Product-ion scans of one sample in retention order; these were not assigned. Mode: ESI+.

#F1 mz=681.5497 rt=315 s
{"msms": {"681.5507": 100, "622.4760": 26, "621.3136": 21, "498.4860": 14, "509.1842": 4, "565.2435": 3, "59.0624": 2, "468.4690": 2, "664.4482": 2, "565.2614": 1, "621.3547": 1, "492.4642": 1}}

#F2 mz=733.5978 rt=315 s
{"msms": {"675.5433": 100, "733.5936": 31, "184.0736": 17}}

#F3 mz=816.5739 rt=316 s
{"msms": {"816.5654": 100, "743.4518": 30, "756.5518": 24, "564.3449": 13, "782.4830": 10, "798.6403": 8, "219.1776": 8, "756.5306": 8, "525.2891": 6, "184.0742": 5, "219.1906": 5, "220.1728": 3, "217.1518": 2}}

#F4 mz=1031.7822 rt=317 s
{"msms": {"1031.7848": 100, "694.4988": 12, "622.3099": 10, "698.5590": 5, "640.3585": 3, "639.3410": 3, "697.5391": 1}}

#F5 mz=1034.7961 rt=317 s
{"msms": {"697.5326": 100, "643.3066": 23, "1034.8110": 22, "644.3266": 19, "638.4578": 17, "413.2701": 15, "644.2858": 14, "414.2629": 13, "643.2747": 13, "638.4470": 6, "514.4642": 6}}

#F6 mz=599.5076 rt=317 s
{"msms": {"599.5052": 100, "313.2756": 5, "163.1140": 2, "269.2313": 2, "59.0615": 1}}

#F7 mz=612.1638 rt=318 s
{"msms": {"281.0511": 100, "355.0702": 81, "612.1645": 74, "297.0804": 35, "223.0641": 27, "373.0730": 23, "299.0812": 19, "297.0895": 10, "207.0331": 7}}

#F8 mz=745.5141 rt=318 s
{"msms": {"713.4933": 100, "745.5214": 39, "219.1756": 17, "633.3469": 9, "689.3893": 9, "220.1763": 8, "689.4116": 6}}

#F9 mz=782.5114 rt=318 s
{"msms": {"782.5139": 100, "764.5574": 15, "564.3554": 15, "697.5198": 13, "724.5416": 10, "184.0702": 7, "346.1784": 6, "219.1713": 6, "764.5834": 6, "303.1747": 5, "638.4454": 4, "260.1615": 3, "217.1609": 3, "723.4731": 2, "219.1836": 2, "541.4788": 2, "764.5137": 1, "564.3903": 1}}

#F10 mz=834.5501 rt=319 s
{"msms": {"649.5369": 100, "816.5927": 87, "649.5157": 55, "184.0751": 25, "816.6219": 22, "776.4982": 21, "219.1740": 17, "775.5117": 16, "775.4915": 13, "775.4070": 12, "774.5005": 12, "492.5022": 12, "492.4692": 10, "723.5376": 10, "697.5361": 9, "339.2906": 8, "540.4572": 8, "831.9435": 6}}

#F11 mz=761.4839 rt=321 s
{"msms": {"703.5704": 100, "219.1751": 31, "702.5620": 21, "761.4825": 21, "184.0737": 18, "688.4048": 17, "744.4602": 15, "731.5278": 14, "723.5443": 12, "472.7863": 11, "702.5827": 8, "576.4952": 8, "540.4726": 8, "664.4800": 6, "723.5170": 5, "526.2835": 5, "163.1138": 4}}

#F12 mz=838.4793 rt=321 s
{"msms": {"838.4800": 100, "780.5485": 9, "780.5190": 6, "820.5946": 4, "649.5330": 3, "778.4695": 3, "184.0719": 3, "820.5431": 3, "782.4341": 3, "137.0754": 2, "723.5400": 2, "778.4971": 2, "820.6057": 1, "820.6252": 1, "273.1835": 1, "820.5734": 1}}

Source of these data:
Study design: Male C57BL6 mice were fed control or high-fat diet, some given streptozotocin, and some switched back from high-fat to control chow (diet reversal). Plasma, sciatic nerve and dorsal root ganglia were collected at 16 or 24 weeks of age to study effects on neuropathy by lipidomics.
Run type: pooled QC
Dataset: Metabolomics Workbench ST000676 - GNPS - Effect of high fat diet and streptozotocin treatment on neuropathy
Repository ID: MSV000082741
